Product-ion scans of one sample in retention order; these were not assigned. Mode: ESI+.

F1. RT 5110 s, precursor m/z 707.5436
+++, >40%	184.018
++, 10-40%	185.087
+, <10%	561.536,580.491,581.568,583.762,592.496,690.475

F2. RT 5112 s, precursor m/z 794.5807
+++, >40%	184.027,521.501,523.494,653.673,735.571
++, 10-40%	457.260,459.381,524.409,535.582,549.515,551.515,614.757,622.819,736.681,777.456
+, <10%	185.081,438.267,537.618

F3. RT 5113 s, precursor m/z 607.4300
+++, >40%	551.348
++, 10-40%	265.196,266.218,267.256,495.346
+, <10%	268.246,321.392,322.326,532.555,589.472,598.631

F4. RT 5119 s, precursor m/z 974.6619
+++, >40%	302.973,627.613,655.592,843.597,912.666,936.988
++, 10-40%	552.660,577.589,629.546,633.544,677.590,767.586,836.598,838.797,873.784,897.696,930.701,937.967

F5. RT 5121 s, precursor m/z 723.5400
+++, >40%	599.599
++, 10-40%	625.670,664.624,706.531
+, <10%	360.279,365.357,577.554,597.468,608.512,705.667

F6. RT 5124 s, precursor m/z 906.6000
+++, >40%	607.665,646.654,821.656
++, 10-40%	299.035,591.768,605.641,762.378,888.840,889.768,890.720
+, <10%	282.998,578.572,579.781,633.793,747.639,770.748,823.707,862.665

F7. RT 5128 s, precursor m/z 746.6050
+++, >40%	184.020,605.610
++, 10-40%	703.559

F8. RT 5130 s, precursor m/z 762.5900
+++, >40%	184.031
++, 10-40%	185.048,186.052,577.632
+, <10%	621.590

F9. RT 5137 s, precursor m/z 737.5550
+++, >40%	263.304
++, 10-40%	439.448,505.510,591.636,592.682,601.467,613.615,625.692,635.577,649.864,663.524,719.560
+, <10%	245.201,328.336,455.341,519.285,527.697,578.594

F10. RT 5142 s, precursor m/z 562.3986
+++, >40%	544.448,545.593
++, 10-40%	179.197,255.285,279.196,293.049,311.227,379.284,426.362,460.380,464.499,494.398,503.393,526.694,527.357,529.427
+, <10%	458.037,530.101

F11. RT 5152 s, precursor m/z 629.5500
+++, >40%	341.288
++, 10-40%	342.358,343.372,345.232
+, <10%	267.198,271.239,289.328,555.650

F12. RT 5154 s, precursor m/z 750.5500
+++, >40%	364.236,387.328,390.298
++, 10-40%	361.230,392.350,609.565,626.627,732.616
+, <10%	359.281,365.304,707.635

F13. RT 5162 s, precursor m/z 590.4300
+++, >40%	573.440
++, 10-40%	572.579
+, <10%	530.192

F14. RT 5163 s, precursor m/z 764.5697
+++, >40%	623.639
++, 10-40%	184.134,378.343,387.454,493.489,521.543,579.558,705.657,746.635
+, <10%	186.164,465.446,507.745,605.655,607.759,640.803,666.694,721.739,747.425

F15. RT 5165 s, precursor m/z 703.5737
+++, >40%	184.018
++, 10-40%	364.233,365.339,685.597
+, <10%	340.342

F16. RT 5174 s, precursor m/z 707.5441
+++, >40%	184.010
++, 10-40%	185.067,583.689
+, <10%	561.536,566.567,592.454,606.458,633.746,689.928,690.656

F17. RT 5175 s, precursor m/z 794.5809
+++, >40%	184.104,523.516,549.562,653.649,735.611
++, 10-40%	457.308,459.452,495.561,521.488,535.710,537.632,614.706,736.648,776.424,777.720
+, <10%	551.679,650.179,751.545

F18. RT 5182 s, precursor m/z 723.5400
+++, >40%	599.554
++, 10-40%	625.638,706.643
+, <10%	249.304,359.374,364.448,365.275,577.676,596.539,600.576,603.803,664.673,705.823

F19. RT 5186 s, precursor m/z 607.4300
+++, >40%	551.340
++, 10-40%	265.279,266.305,495.374
+, <10%	267.286,321.387,532.569,598.589

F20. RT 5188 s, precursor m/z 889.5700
+++, >40%	282.989,505.454,629.574,758.682
++, 10-40%	284.987,343.269,487.231,590.586,605.544,607.646,627.561,628.542,772.599,804.489,871.666,872.761,873.450
+, <10%	603.597

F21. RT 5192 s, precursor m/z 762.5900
+++, >40%	184.002
++, 10-40%	184.994,577.523
+, <10%	186.080

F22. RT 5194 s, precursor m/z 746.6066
+++, >40%	184.026,605.576
++, 10-40%	703.512

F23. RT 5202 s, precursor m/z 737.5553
+++, >40%	263.256
++, 10-40%	360.341,455.337,475.435,519.485,591.546,601.521,613.735,625.603,663.558,719.938
+, <10%	264.277,271.211,583.578,632.482,636.329,664.581,677.730

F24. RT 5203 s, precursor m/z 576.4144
+++, >40%	237.294,238.227,266.269,298.767,319.348,340.237,475.533,502.728,558.429,559.537
++, 10-40%	249.834,293.335,322.280,324.199,431.807,461.427,491.283,541.624

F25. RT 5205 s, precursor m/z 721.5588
+++, >40%	184.108,595.415,606.394
++, 10-40%	185.150,597.460,661.583,703.616,704.581
+, <10%	405.415,469.349,492.746,519.954,580.580,581.481,713.256

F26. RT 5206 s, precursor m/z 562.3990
+++, >40%	544.479
++, 10-40%	149.059,255.210,279.320,280.225,329.726,339.295,350.194,380.264,404.318,427.017,455.436,486.815,504.434,527.392,535.279,543.127,545.556

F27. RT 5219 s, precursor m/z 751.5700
+++, >40%	364.329,365.323,388.342,390.297,391.357,627.578,733.729
++, 10-40%	277.303,387.378,392.352,393.280,610.670,645.569
+, <10%	269.754,360.327,362.312,628.637,663.666

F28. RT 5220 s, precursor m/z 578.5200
+++, >40%	239.262,265.248,266.244,322.328
++, 10-40%	135.100,137.076,149.084,165.176,240.250,247.214,248.195,321.357,504.468,533.538,560.439,561.533,569.435,570.084

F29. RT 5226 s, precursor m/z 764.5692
+++, >40%	623.561
++, 10-40%	184.039,378.333,387.326,467.489,493.477,521.545,579.673,697.653,705.590,746.796,747.500
+, <10%	185.058,339.402,577.724,590.288,663.510,677.620

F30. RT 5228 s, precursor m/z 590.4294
+++, >40%	573.452
++, 10-40%	572.567

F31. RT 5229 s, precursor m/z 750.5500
+++, >40%	364.255,387.273,390.295
++, 10-40%	365.212,392.265,609.632,626.587,732.593,750.547
+, <10%	184.009,359.266,361.367,607.535,707.716

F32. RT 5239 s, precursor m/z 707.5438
+++, >40%	184.006
++, 10-40%	185.048,581.461,592.527
+, <10%	186.023,497.485,548.026,551.347,561.605,583.612,689.445

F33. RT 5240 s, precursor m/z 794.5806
+++, >40%	184.030,521.428,523.584,653.624,735.561
++, 10-40%	264.222,495.539,509.531,535.459,549.527,614.776,776.644,777.615,794.585
+, <10%	459.404,537.613,551.582,577.603

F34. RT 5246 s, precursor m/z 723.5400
+++, >40%	599.584
++, 10-40%	365.307,625.701,664.552,706.609
+, <10%	249.188,267.280,364.368,577.677,603.689,705.469

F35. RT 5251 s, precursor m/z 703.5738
+++, >40%	184.012
++, 10-40%	364.295,365.309,685.585

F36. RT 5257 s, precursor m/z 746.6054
+++, >40%	184.020,605.570
++, 10-40%	703.629

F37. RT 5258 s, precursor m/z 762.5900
+++, >40%	184.031
++, 10-40%	185.031,577.571
+, <10%	186.014

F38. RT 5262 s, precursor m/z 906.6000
+++, >40%	607.596,821.701
++, 10-40%	286.944,504.497,579.649,623.513,633.763,635.735,646.697,747.660,770.761,848.067,888.474
+, <10%	287.988,578.428,624.698,782.775,889.830

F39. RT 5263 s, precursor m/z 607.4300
+++, >40%	551.338
++, 10-40%	265.212,267.299
+, <10%	266.295,268.328,322.321,495.303,532.652,589.662,598.539

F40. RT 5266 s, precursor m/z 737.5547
+++, >40%	263.264
++, 10-40%	265.283,321.359,475.374,519.343,591.514,601.609,602.410,611.629,613.607,622.615,663.685,664.619,702.860
+, <10%	185.185,441.028,610.495,639.742

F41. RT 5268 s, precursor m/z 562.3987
+++, >40%	544.584
++, 10-40%	255.204,279.330,288.334,362.435,374.362,402.671,421.405,466.017,545.403
+, <10%	204.027,263.145,293.168,383.306,385.416,425.413,498.320,532.629

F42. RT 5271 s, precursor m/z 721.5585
+++, >40%	184.080,595.463,606.558
++, 10-40%	185.080,597.584,661.518,703.617,704.570
+, <10%	380.334,439.223,469.330,563.055,578.484,580.522,585.588,592.422,604.916,623.650

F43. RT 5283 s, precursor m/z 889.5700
+++, >40%	283.069,629.659,871.583
++, 10-40%	284.065,505.348,589.503,590.561,604.645,605.783,607.619,627.716,628.640,647.612,753.643,758.721,772.711,804.548
+, <10%	285.088

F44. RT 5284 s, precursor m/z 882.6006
+++, >40%	286.967,599.596,621.637,622.601
++, 10-40%	283.028,572.600,580.798,600.604,603.567,625.557,626.649,627.849,795.470,797.678,823.718,863.991,865.871
+, <10%	864.800

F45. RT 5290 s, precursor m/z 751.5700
+++, >40%	364.332,365.315,388.328,390.229,391.258,733.818
++, 10-40%	277.269,359.267,361.317,366.288,387.395,393.425,610.695,627.743,653.626,732.979,734.728,739.540

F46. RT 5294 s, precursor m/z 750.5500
+++, >40%	364.248,387.360,390.399
++, 10-40%	361.410,392.341,609.605,732.618
+, <10%	365.309,366.388,386.310,626.668,707.655

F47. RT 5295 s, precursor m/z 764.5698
+++, >40%	183.997,623.643,746.638
++, 10-40%	185.018,186.065,378.307,387.317,493.544,507.550,521.576,579.665,659.433,705.642,706.521,721.624,747.746,753.368
+, <10%	587.420

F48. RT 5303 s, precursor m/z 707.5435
+++, >40%	184.048
++, 10-40%	185.075,581.426,592.652,689.664
+, <10%	561.695,583.562

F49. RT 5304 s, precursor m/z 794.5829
+++, >40%	184.055,523.505,549.588,653.633,735.694
++, 10-40%	437.280,457.314,459.439,464.364,465.452,495.712,521.592,535.540,577.611,614.781,736.619,776.425,777.791

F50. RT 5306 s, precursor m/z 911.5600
+++, >40%	282.992,651.604
++, 10-40%	629.611
+, <10%	649.716,650.763,669.611

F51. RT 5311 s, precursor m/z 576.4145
+++, >40%	237.215,238.274,265.209,266.285,558.576,559.558
++, 10-40%	245.234,297.166,307.351,310.237,313.339,321.174,340.130,429.108,441.266,475.367,534.539,568.455

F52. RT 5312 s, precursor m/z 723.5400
+++, >40%	599.624
++, 10-40%	364.320,625.759,705.441,706.580
+, <10%	184.229,348.353,359.326,422.318,597.547,600.543,607.373,608.577,664.578,687.682

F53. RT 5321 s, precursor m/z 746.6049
+++, >40%	184.023,605.589
++, 10-40%	703.507

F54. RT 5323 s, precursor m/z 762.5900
+++, >40%	184.017
++, 10-40%	185.048,577.542
+, <10%	186.039

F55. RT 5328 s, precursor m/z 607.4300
+++, >40%	551.387
++, 10-40%	265.248,266.203,267.191,495.384
+, <10%	268.290,279.292,532.557,598.909

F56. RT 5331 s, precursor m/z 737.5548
+++, >40%	263.237
++, 10-40%	519.427,591.608,601.354,613.719,663.521,695.528,719.698,720.900
+, <10%	279.127,301.331,410.425,419.267,498.371,529.450,583.607,606.523,694.022

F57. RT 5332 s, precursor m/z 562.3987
+++, >40%	544.516
++, 10-40%	200.148,279.311,311.385,390.341,404.235,431.015,464.752,475.191,527.506,545.690,554.215
+, <10%	236.096,425.505,426.193,450.422,497.434,516.563

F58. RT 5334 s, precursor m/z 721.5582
+++, >40%	184.025,606.431
++, 10-40%	185.006,595.354,597.547,661.519
+, <10%	469.315,580.574,591.461,703.592,704.754

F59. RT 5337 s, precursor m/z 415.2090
+++, >40%	119.047
++, 10-40%	277.105,295.110
+, <10%	127.038,133.020,397.163

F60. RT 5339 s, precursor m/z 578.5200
+++, >40%	265.334,266.266
++, 10-40%	135.114,151.091,239.296,240.232,248.266,256.252,313.243,321.379,342.318,446.369,483.361,504.513,522.542,560.498,561.581,569.451

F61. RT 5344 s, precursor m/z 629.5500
+++, >40%	341.288
++, 10-40%	342.276,343.366,345.357
+, <10%	203.149,267.296,271.240,289.257,555.628

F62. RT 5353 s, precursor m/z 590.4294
+++, >40%	573.380
+, <10%	340.390,572.279

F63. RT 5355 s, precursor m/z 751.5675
+++, >40%	364.330,365.271,388.339,390.325,733.739
++, 10-40%	277.257,362.358,387.372,391.302,392.318,610.687,627.582,653.674,709.689,734.592
+, <10%	173.184,625.420,664.229

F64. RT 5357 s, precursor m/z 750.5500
+++, >40%	364.233,390.316,732.547
++, 10-40%	361.209,365.260,387.299,392.343,609.595,707.616
+, <10%	266.315,359.253,366.433,479.546,626.638

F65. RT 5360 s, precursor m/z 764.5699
+++, >40%	623.618
++, 10-40%	184.021,379.320,493.562,521.379,524.199,578.593,579.596,629.089,705.589,718.791,746.670,747.636
+, <10%	272.282,628.418,663.602,721.396,737.818

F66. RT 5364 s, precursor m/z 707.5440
+++, >40%	184.029
++, 10-40%	185.130,592.440,689.624
+, <10%	451.405,496.418,580.501,581.406,583.548,609.580,622.854,690.526

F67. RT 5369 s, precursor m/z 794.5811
+++, >40%	184.002,523.483,549.546,653.577,735.658
++, 10-40%	457.357,459.282,463.176,495.604,521.535,537.566,551.601,614.694,751.471,776.591,777.632
+, <10%	509.572,535.554

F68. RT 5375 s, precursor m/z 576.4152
+++, >40%	265.828,558.640,559.575
++, 10-40%	153.169,204.128,237.269,263.300,277.276,309.372,321.272,371.778,441.195,475.403,502.736,516.480,520.713,548.476,568.564

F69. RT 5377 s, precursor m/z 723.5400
+++, >40%	599.533
++, 10-40%	577.621,600.803,625.616,706.527
+, <10%	364.313,365.206,415.064,597.547,608.689,639.115,663.569,664.474

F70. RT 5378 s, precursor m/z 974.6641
+++, >40%	655.746
++, 10-40%	301.256,366.084,370.083,372.237,499.538,588.642,628.929,646.480,650.758,677.925,703.818,838.828,843.777,889.675,933.774,956.625,958.014

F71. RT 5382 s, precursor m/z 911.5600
+++, >40%	651.568
++, 10-40%	282.955,629.673
+, <10%	649.687,650.618,669.661

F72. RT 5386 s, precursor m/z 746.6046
+++, >40%	184.027,605.584
++, 10-40%	703.513
+, <10%	729.702

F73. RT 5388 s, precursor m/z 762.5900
+++, >40%	184.038
++, 10-40%	185.082,577.665
+, <10%	186.199,378.355,621.646

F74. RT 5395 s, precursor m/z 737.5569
+++, >40%	263.226
++, 10-40%	520.374,575.500,601.565,663.574
+, <10%	203.070,379.310,465.409,510.493,519.359,591.673,613.633,638.766,639.688,702.667,719.678,720.766,732.201

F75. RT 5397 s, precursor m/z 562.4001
+++, >40%	279.240,544.392
++, 10-40%	191.235,212.015,235.141,255.205,264.171,281.133,341.331,377.803,406.488,463.515,473.293,480.028,502.536,526.632,545.558,546.340

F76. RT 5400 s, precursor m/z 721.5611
+++, >40%	184.021,185.011,595.538,606.454
++, 10-40%	597.529,661.617,704.644
+, <10%	284.226,438.055,469.186,492.602,511.451,575.576,581.710,665.823,703.723

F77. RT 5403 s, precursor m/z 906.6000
+++, >40%	605.604,607.680,761.674,821.687
++, 10-40%	287.102,576.567,578.279,603.760,623.630,624.417,645.643,646.571,661.882,782.755,846.687,847.790,888.662,889.789

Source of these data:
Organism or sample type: Homo sapiens
Mass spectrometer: LTQ Orbitrap Velos
Preparation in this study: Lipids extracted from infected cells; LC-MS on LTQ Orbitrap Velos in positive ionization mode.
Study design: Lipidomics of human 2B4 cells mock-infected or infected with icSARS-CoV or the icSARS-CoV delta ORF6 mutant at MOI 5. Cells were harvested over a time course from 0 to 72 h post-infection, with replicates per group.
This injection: method: lipidomics, positive ionization, LTQ Orbitrap Velos; time: 72 h post-infection; treatment: icSARS-CoV infection; material: cells; dose: MOI 5; strain: 2B4
Title: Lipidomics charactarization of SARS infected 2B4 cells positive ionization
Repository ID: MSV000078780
